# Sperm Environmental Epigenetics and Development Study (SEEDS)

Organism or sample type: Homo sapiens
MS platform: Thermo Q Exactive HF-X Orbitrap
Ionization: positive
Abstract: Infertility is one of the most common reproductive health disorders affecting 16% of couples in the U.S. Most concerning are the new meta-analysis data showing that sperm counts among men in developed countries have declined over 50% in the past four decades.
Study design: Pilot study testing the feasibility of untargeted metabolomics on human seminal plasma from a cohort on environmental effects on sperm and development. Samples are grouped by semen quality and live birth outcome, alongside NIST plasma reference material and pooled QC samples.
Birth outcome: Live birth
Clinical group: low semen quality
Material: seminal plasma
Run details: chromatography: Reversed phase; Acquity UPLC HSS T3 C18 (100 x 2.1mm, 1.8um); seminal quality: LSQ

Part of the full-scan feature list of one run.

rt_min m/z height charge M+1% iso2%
6.33 660.6194 1.2e6 - - -
6.33 423.3218 1.2e6 - - -
6.33 661.3356 1.0e6 - - -
6.36 578.5441 1.5e6 - - -
6.36 531.2700 1.1e6 - - -
6.36 578.6691 9.6e5 - - -
6.39 723.9677 4.2e6 - - -
6.39 603.4744 2.9e6 - - -
6.39 603.6418 1.9e6 - - -
6.39 517.4075 1.3e6 - - -
6.39 209.0785 1.3e6 - - -
6.39 603.1402 1.2e6 - - -
6.39 517.5508 9.8e5 - - -
6.41 481.5234 2.5e6 2 95 -
6.44 173.0289 2.1e7 - - -
6.44 163.9767 1.9e7 - - -
6.44 139.0730 1.9e7 - - -
6.44 118.1227 1.8e7 - - -
6.44 196.0030 1.2e7 1 4 -
6.44 166.9850 8.9e6 - - -
6.44 140.0683 4.2e6 - - -
6.44 511.7396 4.1e6 - - -
6.44 171.0993 3.9e6 - - -
6.44 421.3062 3.9e6 - - -
6.44 511.4890 3.7e6 - - -
6.44 122.9751 1.1e6 - - -
6.47 486.0259 5.2e6 2 53 -
6.47 486.2764 5.1e6 - - -
6.47 482.2773 2.1e6 - - -
6.49 636.5529 4.0e6 - - -
6.49 636.3026 3.0e6 2 95 -
6.49 637.0549 1.4e6 - - -
6.55 776.1463 1.5e7 2 129 -
6.55 621.5194 1.3e7 - - -
6.55 621.1184 1.0e7 - - -
6.55 297.1808 8.6e5 - - -
6.63 139.0730 2.0e7 - - -
6.63 104.1071 1.1e7 - - -
6.63 134.9965 1.1e7 - - -
6.63 563.3081 1.7e6 - - -
6.63 683.0976 1.3e6 - - -
6.63 682.8468 8.4e5 - - -
6.65 173.0289 2.2e7 - - -
6.65 163.9767 1.9e7 - - -
6.65 118.1227 1.9e7 - - -
6.65 196.0030 1.2e7 - - -
6.65 134.1176 9.1e6 - - -
6.65 125.0391 4.4e6 - - -
6.65 83.0216 1.9e6 - - -
6.65 486.7798 1.8e6 - - -
6.65 636.6540 8.6e5 3 93 -
6.68 132.9584 1.3e7 - - -
6.68 683.6019 1.1e7 - - -
6.68 683.3510 8.3e6 2 112 -
6.68 684.1032 4.4e6 - - -
6.68 547.0830 3.8e6 - - -
6.68 488.2759 3.0e6 1 28 -
6.68 85.0285 2.5e6 - - -
6.68 556.2903 1.5e6 - - -
6.68 298.1705 1.3e6 - - -
6.68 223.0941 1.2e6 - - -
6.68 527.0177 1.2e6 - - -
6.70 240.1594 1.1e6 - - -
6.73 104.1071 1.0e7 - - -
6.73 215.1255 6.8e6 - - -
6.73 612.5858 4.9e6 - - -
6.73 275.1621 3.6e6 - - -
6.73 612.3351 3.6e6 2 87 -
6.73 636.5530 3.2e6 - - -
6.73 636.8042 2.5e6 - - -
6.73 481.7740 1.9e6 2 59 -
6.73 284.1674 1.8e6 - - -
6.73 481.5232 1.6e6 2 60 -
6.73 613.0870 1.5e6 - - -
6.73 289.1641 1.2e6 - - -
6.73 615.2994 8.9e5 - - -
6.76 173.0289 2.2e7 - - -
6.76 163.9767 1.9e7 - - -
6.76 196.0030 1.3e7 - - -
6.76 91.0391 6.7e6 - - -
6.76 486.0257 3.2e6 2 61 -
6.76 486.2767 3.1e6 - - -
6.76 122.9750 1.3e6 - - -
6.78 120.0809 9.2e6 - - -
6.81 490.2914 1.1e6 - - -
6.81 207.0992 1.0e6 - - -
6.83 555.2807 2.4e7 - - -
6.83 647.8268 2.1e7 - - -
6.83 555.4240 1.4e7 - - -
6.83 118.9793 1.1e7 - - -
6.83 118.0864 6.2e6 1 5 -
6.83 579.6284 2.2e6 3 93 -
6.83 128.1071 1.5e6 - - -
6.83 260.2170 1.3e6 - - -
6.83 740.6256 1.1e6 - - -
6.86 479.3117 6.2e6 1 26 -
6.86 231.1542 2.2e6 2 20 -
6.86 143.0340 8.4e5 - - -
6.89 166.9849 1.0e7 - - -
6.89 740.3751 8.5e5 2 129 -
